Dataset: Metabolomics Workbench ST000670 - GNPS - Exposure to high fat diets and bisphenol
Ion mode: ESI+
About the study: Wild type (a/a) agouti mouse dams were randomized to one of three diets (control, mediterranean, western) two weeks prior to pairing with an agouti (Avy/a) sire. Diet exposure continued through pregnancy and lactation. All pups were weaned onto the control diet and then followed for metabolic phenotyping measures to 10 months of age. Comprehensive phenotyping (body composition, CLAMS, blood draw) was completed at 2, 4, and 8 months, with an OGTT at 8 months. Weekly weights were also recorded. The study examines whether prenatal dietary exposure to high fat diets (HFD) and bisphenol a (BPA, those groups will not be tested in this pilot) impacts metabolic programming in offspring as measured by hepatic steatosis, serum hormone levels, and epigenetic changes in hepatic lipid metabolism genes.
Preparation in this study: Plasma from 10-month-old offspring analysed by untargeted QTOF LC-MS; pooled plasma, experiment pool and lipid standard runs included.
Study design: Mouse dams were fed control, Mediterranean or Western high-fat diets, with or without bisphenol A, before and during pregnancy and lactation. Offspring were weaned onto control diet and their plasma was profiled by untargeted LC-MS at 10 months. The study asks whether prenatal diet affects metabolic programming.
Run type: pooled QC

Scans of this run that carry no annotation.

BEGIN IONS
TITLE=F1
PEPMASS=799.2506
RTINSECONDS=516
59.0624 18
184.0730 1
391.2832 1
392.2896 1
493.3968 1
603.5360 1
758.2338 1
763.2217 2
763.6063 1
763.6381 4
764.2028 1
768.6008 2
768.6862 3
792.5582 1
792.6788 21
796.7014 1
799.2483 100
END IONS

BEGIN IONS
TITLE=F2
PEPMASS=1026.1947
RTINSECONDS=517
239.0944 2
534.9698 1
594.9378 2
608.9890 2
668.9577 1
683.0073 2
728.9249 3
742.9734 5
792.6860 1
799.2479 12
816.9941 10
831.0455 4
905.0656 22
923.0759 3
993.1363 30
1009.1669 9
1011.1462 1
1026.1952 100
END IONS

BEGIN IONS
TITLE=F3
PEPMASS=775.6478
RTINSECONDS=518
59.0617 6
184.0734 13
184.0876 2
185.0872 3
369.3539 11
463.2008 2
463.2176 4
476.8121 3
478.2957 5
478.3890 61
616.1903 2
634.6364 13
715.4551 18
715.4811 5
739.6030 3
757.5453 3
775.6383 100
END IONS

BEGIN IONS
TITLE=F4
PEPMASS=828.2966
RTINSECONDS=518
88.1125 25
184.0730 100
264.2661 3
478.3878 3
529.3936 4
555.4054 4
577.5204 8
634.6193 4
645.4888 3
647.6466 4
648.6627 4
687.6356 8
715.4627 4
727.5677 6
769.4853 7
775.5116 7
775.6287 39
775.6701 5
809.7108 3
810.7137 12
811.6440 13
826.0063 5
828.3032 76
END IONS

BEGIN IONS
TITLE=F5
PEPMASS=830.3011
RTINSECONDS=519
88.1125 6
184.0732 100
185.0764 7
647.4981 4
771.4899 5
811.7048 4
828.6771 4
830.2965 15
END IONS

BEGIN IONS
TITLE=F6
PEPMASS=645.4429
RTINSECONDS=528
250.2536 5
252.2678 1
264.2688 15
282.2784 2
369.3508 4
439.2731 1
533.3238 1
600.6132 3
618.6188 31
636.5373 2
636.6241 4
643.3924 1
645.4447 100
END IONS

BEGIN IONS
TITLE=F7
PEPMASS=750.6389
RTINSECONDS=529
359.2194 14
369.3520 4
727.5645 100
750.6396 40
END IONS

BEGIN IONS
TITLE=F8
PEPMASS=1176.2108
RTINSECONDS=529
616.5035 3
802.9445 3
876.9655 7
891.0129 4
933.7153 100
965.0323 23
1053.1061 49
1069.1368 65
1071.1150 8
1141.1753 7
1159.1849 12
1176.2128 71
END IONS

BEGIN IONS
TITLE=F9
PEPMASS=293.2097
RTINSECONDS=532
55.0584 2
88.1137 3
102.1274 5
102.1424 3
149.0179 5
165.1196 5
191.9992 1
293.2095 100
END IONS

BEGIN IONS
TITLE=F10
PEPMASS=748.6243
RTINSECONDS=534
184.0732 2
357.2064 1
369.3515 24
370.3527 1
383.3674 4
384.3680 7
632.6326 2
725.5460 23
725.6271 1
737.4637 2
737.5438 2
737.5733 2
737.6201 46
737.6838 2
737.7484 9
748.6212 100
END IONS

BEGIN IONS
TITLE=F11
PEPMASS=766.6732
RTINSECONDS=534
88.1120 16
184.0725 3
369.3526 19
725.5458 13
737.6163 13
748.6245 85
749.5348 3
766.6660 100
END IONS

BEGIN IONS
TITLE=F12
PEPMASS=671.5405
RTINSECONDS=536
252.2685 5
264.2682 51
282.2794 7
285.1811 3
303.1929 5
369.3524 2
614.6199 10
632.6330 79
650.6450 10
671.5375 100
END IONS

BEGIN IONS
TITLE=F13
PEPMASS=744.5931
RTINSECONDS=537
184.0707 6
197.0811 17
368.3446 4
369.3502 30
603.5304 4
672.5477 5
672.6264 100
690.7310 3
707.5259 3
707.5969 33
707.6310 5
709.5557 4
727.5665 14
744.5927 65
END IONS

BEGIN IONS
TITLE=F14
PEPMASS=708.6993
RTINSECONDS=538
59.0625 22
165.0952 1
264.2682 1
265.2520 1
339.2886 6
369.3445 10
371.3598 1
381.3536 1
409.3307 3
411.3427 3
435.3454 1
445.3784 1
575.5053 2
607.3774 1
631.4892 1
631.5601 11
631.6245 2
632.6397 2
633.5815 10
650.6419 1
668.6069 4
668.6474 4
708.6985 100
END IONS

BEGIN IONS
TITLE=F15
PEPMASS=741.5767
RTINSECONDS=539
88.1142 2
273.2629 2
301.2259 1
319.2235 1
359.2209 5
369.3545 2
383.3661 26
383.3996 3
409.3359 2
411.3510 1
449.2869 2
575.4933 1
607.3898 2
631.5663 3
632.6371 1
633.5768 5
668.6035 2
668.6242 1
701.5672 4
708.4998 1
708.5787 2
708.6105 5
708.6987 38
719.5079 2
719.5798 1
719.6010 1
736.5016 3
736.5489 10
736.5903 2
736.6387 11
736.6917 1
736.7557 1
736.7939 2
741.5817 100
END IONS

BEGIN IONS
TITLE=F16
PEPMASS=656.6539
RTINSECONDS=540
252.2681 5
264.2695 52
282.2790 10
368.3874 5
370.3577 3
439.3758 7
529.4651 15
602.6194 8
614.6219 16
632.5151 6
632.5651 26
632.6353 100
656.6479 61
END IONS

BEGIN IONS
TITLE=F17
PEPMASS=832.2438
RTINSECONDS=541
221.0845 5
225.0427 1
239.0949 4
281.0519 7
285.0099 2
295.1035 2
299.0625 10
341.0183 2
355.0707 43
359.0293 4
373.0812 1
415.0378 6
429.0898 9
489.0564 1
503.1086 9
577.1274 4
806.5671 1
815.2158 2
829.5717 2
832.2403 100
END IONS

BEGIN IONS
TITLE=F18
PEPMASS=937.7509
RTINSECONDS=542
293.2105 3
577.5211 10
605.4775 14
631.4924 19
869.7305 1
873.2704 3
887.5757 3
887.7291 3
902.7316 2
904.7577 29
905.3109 2
937.7464 100
END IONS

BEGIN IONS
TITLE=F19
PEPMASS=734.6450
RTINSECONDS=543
88.1122 14
184.0731 33
243.2123 1
335.2190 2
369.3539 2
381.3385 1
383.3691 26
397.3833 2
398.3855 1
429.3746 1
435.3459 6
437.3642 10
601.5206 8
616.1691 3
617.1736 2
627.2645 1
645.2717 1
657.1831 1
717.5020 1
717.5861 4
734.6391 100
END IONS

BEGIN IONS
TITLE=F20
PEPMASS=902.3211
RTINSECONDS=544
88.1129 27
357.0688 3
575.5046 4
837.2110 100
837.6376 8
843.6324 3
867.7183 4
902.3204 68
END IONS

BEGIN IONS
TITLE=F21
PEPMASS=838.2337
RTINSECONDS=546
184.0727 5
347.1781 4
357.0686 3
441.2918 7
591.3965 3
647.4592 100
END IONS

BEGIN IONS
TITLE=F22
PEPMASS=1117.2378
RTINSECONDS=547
184.0727 5
239.0949 5
726.5494 4
729.9251 3
742.9751 3
743.9732 5
816.9927 5
817.9960 15
831.0506 3
832.0480 7
880.7220 85
905.0660 11
906.0666 43
924.0766 6
993.1339 9
994.1359 81
995.1315 4
1009.1707 9
1010.1663 92
1011.1673 4
1012.1513 3
1100.2202 22
1117.2454 100
END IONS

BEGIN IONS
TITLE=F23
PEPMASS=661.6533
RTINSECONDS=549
293.2102 3
346.3365 9
360.3532 11
626.6140 100
661.6517 12
END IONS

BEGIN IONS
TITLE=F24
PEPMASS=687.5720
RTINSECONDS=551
383.3309 100
687.5668 28
END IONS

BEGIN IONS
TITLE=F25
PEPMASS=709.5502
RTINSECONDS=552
319.2247 3
341.2104 2
369.3529 2
370.3602 2
383.3304 50
405.3099 2
429.3728 8
646.6587 2
664.4733 2
668.2411 2
687.5657 28
687.6476 16
687.6821 2
709.5554 100
END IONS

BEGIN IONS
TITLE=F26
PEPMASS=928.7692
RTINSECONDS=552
59.0630 1
275.1988 2
293.2126 1
339.2897 1
537.3940 2
538.3950 3
573.4847 4
575.5056 10
577.5112 4
599.5019 7
601.5197 14
611.4600 2
613.4850 1
615.4947 1
617.5162 2
625.5282 1
629.4765 8
631.4926 5
655.4904 1
709.5550 1
797.6166 2
797.6403 1
808.5723 1
849.5370 1
855.7407 24
873.7549 4
890.5330 2
890.6153 3
890.6934 5
890.7733 17
891.7142 2
893.6517 1
893.7263 9
911.6879 1
911.7377 4
928.7677 100
END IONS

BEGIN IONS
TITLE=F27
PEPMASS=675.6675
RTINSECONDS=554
360.3532 29
640.6301 100
675.6669 11
END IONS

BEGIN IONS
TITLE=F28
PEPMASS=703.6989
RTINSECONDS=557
360.3520 6
369.3500 2
640.6285 51
703.6982 100
END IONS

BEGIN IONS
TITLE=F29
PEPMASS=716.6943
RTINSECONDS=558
59.0623 21
369.3514 4
640.6290 12
703.5561 12
703.6943 100
716.6932 45
END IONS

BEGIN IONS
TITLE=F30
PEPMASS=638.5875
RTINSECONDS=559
145.0999 9
159.1133 4
161.1282 5
255.2068 5
367.3356 100
603.5297 4
620.6198 5
621.3163 11
END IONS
